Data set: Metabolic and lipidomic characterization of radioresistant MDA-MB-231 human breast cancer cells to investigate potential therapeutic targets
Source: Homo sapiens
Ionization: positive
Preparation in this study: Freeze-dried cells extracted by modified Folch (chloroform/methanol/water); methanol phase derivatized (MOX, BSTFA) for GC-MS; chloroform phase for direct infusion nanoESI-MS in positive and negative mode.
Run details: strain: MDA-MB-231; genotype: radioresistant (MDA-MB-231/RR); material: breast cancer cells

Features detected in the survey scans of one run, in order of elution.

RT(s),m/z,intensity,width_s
1,798.6,3.8e4,1
1,852.3,2.8e4,1
1,641.3,2.6e4,1
1,688.6,2.0e4,2
1,584.5,2.4e4,1
1,613.3,2.0e4,2
1,720.3,4.0e4,2
1,720.9,2.5e4,2
1,816.1,2.1e4,1
2,805.6,2.5e4,1
2,628.6,2.4e4,2
2,670.8,2.2e4,5
2,894.7,3.1e4,4
2,848.3,2.3e4,3
2,777.0,2.4e4,7
2,753.5,2.1e4,3
2,720.0,3.1e4,1
2,797.3,2.7e4,1
2,687.0,2.4e4,2
2,1169.5,2.3e4,2
2,733.4,3.0e4,4
2,1042.3,2.0e4,2
2,775.1,2.6e4,1
2,1015.2,2.6e4,2
2,1033.3,2.5e4,3
2,1055.8,2.1e4,2
2,810.1,2.1e4,2
2,748.4,2.7e4,4
2,598.5,2.0e4,1
2,504.7,2.0e4,2
3,895.1,3.2e4,2
3,768.3,2.8e4,4
3,1043.2,2.6e4,1
3,814.2,2.4e4,8
3,746.4,3.4e4,4
3,799.4,2.6e4,5
3,812.5,2.5e4,11
3,792.2,2.1e4,1
3,814.7,2.9e4,3
3,532.2,3.1e4,5
